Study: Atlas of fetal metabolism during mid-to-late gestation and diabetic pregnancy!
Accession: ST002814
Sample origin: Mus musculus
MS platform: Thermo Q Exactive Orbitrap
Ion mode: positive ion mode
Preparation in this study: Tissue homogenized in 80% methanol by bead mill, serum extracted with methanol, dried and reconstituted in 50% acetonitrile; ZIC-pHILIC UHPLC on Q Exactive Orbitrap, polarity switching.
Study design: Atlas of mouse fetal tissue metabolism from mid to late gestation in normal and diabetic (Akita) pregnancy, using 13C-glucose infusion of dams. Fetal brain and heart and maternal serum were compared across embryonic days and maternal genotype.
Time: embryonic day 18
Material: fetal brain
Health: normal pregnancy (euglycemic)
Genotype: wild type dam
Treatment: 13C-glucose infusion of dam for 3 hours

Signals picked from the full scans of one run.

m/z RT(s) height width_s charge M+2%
233.149 660 1.5e4 21 - -
329.012 660 1.1e4 21 - -
144.138 660 1.1e4 38 - -
262.143 660 9.7e3 121 - -
158.922 660 9.3e3 84 - -
574.070 660 8.1e3 42 - -
138.055 660 7.4e3 59 - -
181.122 660 7.1e3 80 - -
129.091 660 5.9e3 35 - -
483.990 663 1.5e5 28 1 -
298.186 663 1.2e5 31 1 -
328.074 663 4.7e4 17 - -
189.150 663 4.4e4 17 - -
505.957 663 4.0e4 28 - -
175.144 663 3.8e4 28 - -
189.187 663 3.6e4 24 - -
189.168 663 3.5e4 24 - -
189.228 663 2.5e4 21 - -
340.062 663 2.4e4 28 - -
546.985 663 2.2e4 24 - -
522.986 663 1.8e4 24 - -
527.032 663 1.8e4 17 - -
213.120 663 1.5e4 21 - -
527.939 663 1.4e4 28 - -
365.994 663 1.3e4 34 - -
326.001 663 1.2e4 21 - -
204.086 663 7.5e3 41 - -
361.038 663 7.1e3 21 - -
231.143 663 6.9e3 59 - -
245.149 663 6.5e3 87 - -
306.092 666 1.1e5 17 - -
306.074 666 7.5e4 21 - -
372.034 666 5.2e4 21 - -
402.225 666 2.2e4 21 - -
157.085 666 9.2e3 84 - -
113.090 666 8.8e3 59 - -
200.200 666 6.1e3 42 - -
162.112 670 2.4e4 35 - -
464.080 670 2.4e4 17 - -
133.138 670 1.8e4 25 - -
133.101 670 1.6e4 25 - -
70.066 670 9.9e3 28 - -
137.110 670 8.9e3 18 - -
344.184 673 7.0e4 21 1 -
155.079 673 5.2e4 25 - -
424.100 673 4.2e4 18 - -
163.107 673 2.8e4 28 - -
136.107 673 2.8e4 25 - -
387.138 673 1.7e4 31 - -
154.990 673 1.1e4 192 - -
239.148 673 9.6e3 111 - -
112.087 677 1.4e5 114 - -
134.094 677 2.5e4 25 - -
133.113 677 2.1e4 21 - -
133.093 677 1.7e4 21 - -
177.061 677 1.7e4 25 - -
133.058 677 1.6e4 24 - -
240.924 677 1.0e4 80 - -
195.059 677 7.9e3 14 - -
133.116 677 7.6e3 21 - -
190.143 677 6.6e3 49 - -
288.252 677 5.2e3 21 - -
142.948 680 8.0e4 118 - -
340.018 680 1.3e4 21 - -
434.139 680 9.9e3 14 - -
100.112 684 8.5e4 46 - -
212.124 684 2.0e4 35 - -
239.931 684 1.0e4 73 - -
262.906 684 9.9e3 70 - -
185.990 684 9.7e3 111 - -
349.116 684 6.4e3 32 - -
128.082 684 5.2e3 18 - -
369.248 687 1.3e5 28 1 -
185.128 691 3.2e4 31 - -
232.164 691 8.0e3 18 - -
598.066 694 8.3e4 21 1 16
358.028 694 8.2e4 25 - -
603.022 694 3.2e4 18 - -
212.117 694 2.2e4 42 - -
384.966 694 1.7e4 59 - -
406.144 694 1.4e4 18 - -
625.004 694 1.2e4 14 - -
422.034 694 1.1e4 21 - -
405.198 694 9.5e3 87 - -
289.149 694 8.1e3 21 - -
92.071 694 8.1e3 66 - -
604.085 694 7.8e3 14 - -
138.066 694 6.2e3 28 - -
357.248 698 1.3e5 28 1 -
179.128 698 2.9e4 28 - -
161.120 698 2.2e4 14 - -
405.008 698 1.8e4 21 - -
161.072 698 1.6e4 24 - -
218.149 698 1.2e4 31 - -
161.100 698 9.8e3 21 - -
161.116 698 8.9e3 24 - -
129.091 698 5.7e3 18 - -
372.215 702 1.8e5 21 1 4
212.131 702 3.8e4 31 - -
144.101 702 3.6e4 39 - -
212.114 702 2.7e4 31 - -
586.992 702 1.6e4 32 - -
243.157 702 1.2e4 32 - -
193.001 702 1.0e4 118 - -
167.106 702 1.0e4 121 - -
164.128 702 8.2e3 21 - -
116.107 702 7.4e3 42 - -
174.160 702 6.7e3 25 - -
100.039 702 6.2e3 21 - -
352.054 702 6.0e3 59 - -
173.136 702 5.6e3 49 - -
523.996 705 1.1e5 28 1 -
183.110 705 7.7e4 21 - -
205.092 705 3.1e4 21 - -
563.975 705 3.0e4 28 - -
161.121 705 2.9e4 21 - -
212.070 705 2.5e4 28 - -
161.135 705 2.5e4 25 - -
162.125 705 2.5e4 28 - -
218.983 705 2.1e4 147 - -
545.979 705 2.0e4 32 - -
562.992 705 1.6e4 28 - -
281.086 705 1.3e4 25 - -
581.002 705 1.3e4 25 - -
585.958 705 1.2e4 32 - -
223.090 705 1.2e4 25 - -
303.068 705 1.0e4 14 - -
205.118 705 9.5e3 39 - -
250.179 705 6.9e3 56 - -
299.257 705 6.7e3 38 - -
211.169 705 6.7e3 59 - -
118.091 705 6.3e3 70 - -
216.159 705 6.0e3 56 - -
239.963 705 5.4e3 31 - -
318.154 705 5.3e3 24 - -
256.058 708 2.6e4 84 - -
188.139 708 2.3e4 24 - -
161.149 708 1.8e4 28 - -
354.034 708 1.5e4 84 - -
254.160 708 1.0e4 35 - -
545.962 708 8.9e3 25 - -
198.007 708 7.4e3 49 - -
260.010 708 6.8e3 90 - -
201.123 708 5.8e3 45 - -
286.200 708 5.7e3 35 - -
227.138 708 5.3e3 53 - -
163.075 708 5.2e3 28 - -
137.983 712 2.6e4 94 - -
275.090 712 1.8e4 77 - -
201.972 712 1.6e4 84 - -
319.160 712 1.2e4 24 - -
297.959 712 8.4e3 56 - -
196.117 712 8.0e3 52 - -
185.153 712 7.9e3 101 - -
183.137 712 6.0e3 28 - -
164.930 715 4.1e4 84 - -
168.946 715 1.9e4 66 - -
217.949 715 1.9e4 90 - -
162.929 715 1.7e4 77 - -
220.924 715 1.6e4 87 - -
197.008 715 8.5e3 70 - -
96.957 715 6.6e3 66 - -
104.099 715 6.5e3 24 - -
81.017 715 5.8e3 56 - -
487.211 719 1.4e4 21 - -
291.067 719 1.2e4 80 - -
160.108 719 1.0e4 49 - -
178.986 719 8.8e3 128 - -
180.903 719 7.8e3 59 - -
325.159 722 8.8e4 31 1 -
128.953 722 5.4e4 80 - -
203.006 722 3.5e4 128 - -
261.120 722 3.3e4 101 - -
186.944 722 2.3e4 66 - -
202.921 722 1.8e4 66 - -
242.998 722 1.6e4 87 - -
197.016 722 1.3e4 91 - -
212.033 722 1.2e4 70 - -
203.052 722 1.2e4 77 - -
162.906 722 1.2e4 28 - -
203.150 722 1.1e4 28 - -
219.982 722 1.1e4 77 - -
165.070 722 7.6e3 91 - -
277.094 722 7.2e3 73 - -
166.974 722 7.2e3 53 - -
226.936 722 6.8e3 49 - -
184.889 722 5.7e3 17 - -
193.094 726 4.9e4 66 - -
122.006 726 3.4e4 77 - -
209.068 726 2.6e4 31 - -
120.972 726 2.6e4 70 - -
144.927 726 2.3e4 77 - -
347.141 726 2.2e4 24 - -
223.954 726 1.8e4 77 - -
203.955 726 1.8e4 70 - -
163.032 726 1.7e4 83 - -
274.056 726 1.7e4 66 - -
222.920 726 1.3e4 70 - -
290.033 726 9.8e3 77 - -
261.191 726 9.5e3 24 - -
136.949 726 7.7e3 53 - -
215.076 726 6.2e3 42 - -
104.082 726 6.1e3 24 - -
118.100 726 5.5e3 24 - -
551.951 726 5.5e3 24 - -
87.056 726 5.2e3 14 - -
198.000 729 8.3e3 56 - -
296.050 729 5.9e3 24 - -
250.050 736 1.3e5 100 - -
84.081 736 4.3e4 17 - -
231.068 736 4.1e4 14 - -
266.078 736 3.1e4 14 - -
267.058 736 2.3e4 14 - -
249.066 736 2.3e4 14 - -
216.066 736 1.2e4 94 - -
445.163 736 1.0e4 17 - -
252.048 736 8.7e3 49 - -
315.199 740 1.0e5 17 - -
185.068 740 7.5e4 13 - -
251.134 740 5.9e4 20 - -
209.074 740 5.8e4 17 - -
359.163 740 4.8e4 13 - -
210.108 740 4.8e4 17 - -
267.070 740 3.8e4 13 - -
267.112 740 3.7e4 20 - -
289.052 740 3.6e4 14 - -
226.085 740 3.6e4 20 - -
212.051 740 3.3e4 20 - -
207.091 740 1.9e4 40 - -
157.028 740 9.8e3 108 - -
113.060 740 8.4e3 77 - -
315.187 743 6.0e4 17 - -
147.102 743 5.1e4 30 - -
340.188 743 4.7e4 16 - -
317.217 743 4.2e4 20 - -
423.181 743 3.3e4 20 - -
130.070 743 1.5e4 23 - -
153.091 743 9.4e3 114 - -
330.201 743 8.9e3 134 - -
490.164 746 1.9e5 27 1 -
212.175 746 8.0e4 40 - -
129.102 746 7.8e4 30 - -
512.146 746 5.1e4 33 - -
260.171 746 4.2e4 23 - -
710.076 746 3.1e4 33 - -
306.081 746 2.6e4 23 - -
636.253 746 2.3e4 23 - -
112.076 746 2.2e4 33 - -
150.076 746 1.3e4 287 - -
288.131 746 1.2e4 34 - -
199.131 746 1.1e4 20 - -
232.117 746 9.6e3 54 - -
190.143 746 9.6e3 70 - -
394.188 746 7.8e3 23 - -
191.102 749 1.8e5 26 1 -
147.118 749 1.7e5 26 - -
84.081 749 1.3e5 23 - -
212.128 749 1.1e5 30 - -
152.047 749 1.1e5 852 - -
147.104 749 9.7e4 23 - -
147.091 749 9.0e4 27 - -
147.137 749 5.9e4 30 - -
147.122 749 5.6e4 16 - -
935.352 749 3.6e4 13 - -
212.111 749 3.3e4 40 - -
204.134 749 3.2e4 26 - -
709.788 749 3.2e4 13 - -
506.127 749 2.9e4 26 - -
833.209 749 2.3e4 26 - -
262.049 749 1.9e4 30 - -
439.209 749 1.4e4 30 - -
198.123 749 1.4e4 74 - -
226.107 749 1.4e4 63 - -
202.107 749 1.3e4 26 - -
74.023 749 1.1e4 43 - -
384.220 749 1.1e4 136 - -
142.122 749 9.4e3 120 - -
338.340 749 8.3e3 86 - -
147.106 753 1.8e5 30 - -
276.070 753 1.8e5 20 1 -
286.055 753 1.2e5 17 1 -
194.044 753 1.2e5 20 1 -
212.105 753 1.1e5 92 - -
212.055 753 1.0e5 20 - -
353.118 753 1.0e5 20 - -
258.060 753 9.2e4 20 - -
147.088 753 7.8e4 26 - -
212.011 753 7.6e4 30 - -
679.267 753 7.0e4 20 1 -
276.195 753 5.4e4 615 1 -
811.223 753 5.0e4 20 - -
147.101 753 4.6e4 26 - -
130.049 753 4.1e4 29 - -
212.137 753 3.9e4 33 - -
326.089 753 3.4e4 17 - -
80.518 753 3.3e4 20 - -
385.243 753 3.0e4 30 - -
246.133 753 2.8e4 57 - -
240.049 753 2.7e4 20 - -
185.076 753 2.6e4 40 - -
129.017 753 2.6e4 20 - -
546.157 753 1.8e4 17 - -
87.007 753 1.7e4 13 - -
166.049 753 1.7e4 26 - -
215.102 753 1.7e4 43 - -
827.196 753 1.5e4 13 - -
84.044 753 1.4e4 17 - -
154.086 753 1.4e4 64 - -
195.064 753 1.3e4 157 - -
667.104 753 1.3e4 17 - -
104.042 753 1.3e4 63 - -
703.078 753 1.1e4 17 - -
216.122 753 8.8e3 158 - -
256.165 756 1.4e5 589 1 -
212.086 756 1.2e5 43 - -
986.193 756 9.6e4 17 1 15
213.094 756 9.3e4 63 - -
681.099 756 7.3e4 20 1 -
533.163 756 7.1e4 23 1 -
73.902 756 6.6e4 20 - -
687.109 756 6.4e4 29 1 -
252.143 756 5.8e4 605 - -
981.240 756 5.0e4 17 - -
147.124 756 4.9e4 30 - -
322.007 756 4.5e4 13 - -
212.114 756 4.3e4 30 - -
643.144 756 3.9e4 23 - -
367.133 756 3.8e4 26 - -
147.098 756 3.6e4 17 - -
212.071 756 3.6e4 53 - -
322.227 756 3.3e4 26 - -
567.249 756 3.2e4 17 - -
322.101 756 3.2e4 20 - -
237.195 756 3.1e4 572 - -
876.211 756 2.9e4 23 - -
186.123 756 2.2e4 23 - -
498.170 756 2.1e4 13 - -
813.210 756 2.1e4 17 - -
176.033 756 1.8e4 17 - -
74.014 756 1.8e4 13 - -
254.169 756 1.7e4 23 - -
246.224 756 1.5e4 20 - -
218.138 756 1.3e4 140 - -
194.079 756 1.3e4 30 - -
225.122 756 1.0e4 161 - -
129.091 756 7.4e3 47 - -
251.159 759 1.5e5 26 - -
147.161 759 8.9e4 17 - -
257.179 759 8.4e4 23 - -
385.071 759 6.7e4 33 1 -
174.123 759 5.6e4 23 - -
383.216 759 5.0e4 341 - -
212.108 759 4.9e4 53 - -
229.154 759 4.6e4 30 - -
252.163 759 4.5e4 23 - -
571.118 759 4.4e4 23 - -
212.074 759 4.2e4 36 - -
212.117 759 3.6e4 50 - -
102.055 759 3.5e4 641 - -
247.177 759 3.5e4 23 - -
212.078 759 3.2e4 57 - -
382.199 759 3.2e4 36 - -
490.149 759 3.1e4 23 - -
321.926 759 2.4e4 23 - -
492.138 759 2.3e4 26 - -
253.166 759 2.2e4 23 - -
212.122 759 1.9e4 20 - -
344.035 759 1.9e4 23 - -
216.631 759 1.7e4 17 - -
128.070 759 1.6e4 84 - -
463.094 759 1.5e4 23 - -
200.164 759 1.1e4 507 - -
200.183 759 8.6e3 158 - -
123.594 763 1.6e5 13 - -
212.060 763 1.1e5 60 1 -
177.102 763 9.9e4 40 - -
160.075 763 9.0e4 40 - -
147.066 763 8.5e4 20 - -
401.048 763 4.9e4 30 - -
342.201 763 2.0e4 26 - -
246.139 763 1.4e4 20 - -
274.175 763 1.2e4 79 - -
134.081 763 8.1e3 342 - -
212.178 766 7.3e4 23 - -
212.014 766 5.9e4 17 - -
193.133 766 2.3e4 325 - -
157.169 766 1.4e4 81 - -
434.333 766 1.2e4 178 - -
201.112 766 1.2e4 180 - -
148.079 766 1.2e4 54 - -
156.990 766 9.5e3 57 - -
166.143 766 8.3e3 34 - -
415.209 766 8.2e3 124 - -
596.289 766 7.2e3 23 - -
366.039 769 1.2e5 24 1 -
191.076 769 9.0e4 27 - -
407.053 769 3.1e4 30 - -
388.021 769 3.1e4 20 - -
70.065 769 2.1e4 16 - -
382.013 769 1.8e4 29 - -
